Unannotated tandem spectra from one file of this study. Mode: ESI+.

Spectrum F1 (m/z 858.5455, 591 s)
227.2019[26] | 841.5274[2] | 858.5489[100]

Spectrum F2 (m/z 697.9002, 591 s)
697.8999[100]

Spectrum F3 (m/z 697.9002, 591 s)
227.2003[29] | 697.8964[100]

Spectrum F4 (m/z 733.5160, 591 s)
733.5151[100]

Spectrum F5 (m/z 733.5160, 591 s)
86.0967[2] | 125.0001[3] | 184.0741[31] | 733.5172[100]

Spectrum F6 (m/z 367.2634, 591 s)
367.2627[100]

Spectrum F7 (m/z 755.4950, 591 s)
755.4964[100]

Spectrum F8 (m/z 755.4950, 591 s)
227.2026[4] | 572.4340[38] | 696.4284[23] | 755.5031[100]

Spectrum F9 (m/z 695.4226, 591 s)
54.0092[29] | 261.2224[13] | 335.2587[7] | 353.2700[100]
354.2740[23] | 370.2962[11] | 375.2542[86] | 376.2566[20]
464.7962[8] | 486.8098[8] | 639.2841[53] | 640.2874[22]
641.2923[9] | 655.2786[21] | 656.2820[9] | 675.8870[9]
678.3712[8] | 687.3040[11]

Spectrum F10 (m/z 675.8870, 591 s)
675.8875[100]

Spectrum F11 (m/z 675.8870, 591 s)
227.2022[32] | 675.8875[100]

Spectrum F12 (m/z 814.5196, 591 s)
227.2020[34] | 797.4934[1] | 814.5235[100]

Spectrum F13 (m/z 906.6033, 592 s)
227.2005[19] | 906.6074[100]

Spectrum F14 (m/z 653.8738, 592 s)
653.8738[100]

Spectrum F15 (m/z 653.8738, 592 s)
227.2001[43] | 653.8739[100]

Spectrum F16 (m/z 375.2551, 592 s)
375.2539[100]

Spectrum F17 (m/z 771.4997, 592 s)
54.0091[52] | 353.2703[89] | 354.2738[20] | 370.2966[14]
375.2547[100] | 376.2569[24] | 429.3735[19] | 464.7963[20]
656.3617[15] | 675.8869[15] | 678.3702[15] | 697.9003[14]
726.4666[27] | 727.4719[18] | 731.4224[42] | 732.4268[17]
753.4667[18] | 771.4981[31]

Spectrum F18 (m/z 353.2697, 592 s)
353.2694[100]

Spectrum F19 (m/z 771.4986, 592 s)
517.4044[4] | 591.4413[5] | 609.4529[91] | 771.5050[100]

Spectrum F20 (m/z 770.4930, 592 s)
227.2016[43] | 753.4672[2] | 770.4944[100]

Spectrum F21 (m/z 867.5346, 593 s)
54.0093[65] | 353.2704[97] | 367.2646[36] | 375.2548[91]
403.2348[40] | 425.2174[100] | 687.3970[33] | 726.4675[48]
731.4239[84] | 732.4273[34] | 770.4947[49] | 775.4504[73]
818.5526[79] | 819.4858[38] | 823.5083[54] | 862.5798[90]
863.5798[56] | 867.5352[52]

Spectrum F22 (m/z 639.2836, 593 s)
639.2836[100]

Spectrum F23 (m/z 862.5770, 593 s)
73.0289[1] | 227.2019[23] | 862.5796[100]

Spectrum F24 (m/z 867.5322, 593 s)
821.5333[1] | 867.5342[100]

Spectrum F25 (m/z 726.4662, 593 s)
227.2012[61] | 726.4665[100]

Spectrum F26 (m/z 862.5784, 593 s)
54.0097[27] | 329.1623[19] | 353.2713[21] | 375.2545[18]
403.2359[47] | 425.2184[100] | 426.2219[22] | 687.3974[23]
726.4686[23] | 731.4243[43] | 732.4280[16] | 770.4949[19]
775.4521[32] | 818.5531[58] | 819.5482[36] | 823.5090[37]
827.4460[28] | 862.5795[41]

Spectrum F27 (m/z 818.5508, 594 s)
54.0099[8] | 329.1626[23] | 353.2706[6] | 361.2245[6]
403.2360[59] | 404.2384[12] | 420.2621[5] | 425.2179[100]
426.2223[20] | 687.3971[8] | 726.4675[5] | 731.4235[8]
774.5257[11] | 775.4595[4] | 775.5140[4] | 779.4810[9]
801.5249[5] | 818.5521[20]

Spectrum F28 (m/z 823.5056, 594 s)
54.0096[8] | 329.1618[23] | 361.2236[6] | 403.2348[56]
404.2373[12] | 420.2611[5] | 425.2166[100] | 426.2212[20]
687.3954[9] | 726.4659[5] | 731.4219[9] | 774.5237[10]
775.4616[6] | 779.4789[9] | 801.5231[5] | 818.5506[21]
819.5499[11] | 823.5056[17]

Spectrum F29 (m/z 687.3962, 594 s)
54.0094[9] | 329.1609[24] | 330.1635[4] | 361.2227[6]
367.2627[7] | 403.2340[60] | 404.2369[13] | 420.2603[5]
425.2159[100] | 426.2202[20] | 687.3950[7]

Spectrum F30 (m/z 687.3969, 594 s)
227.2016[5] | 228.2043[4] | 687.4000[100]
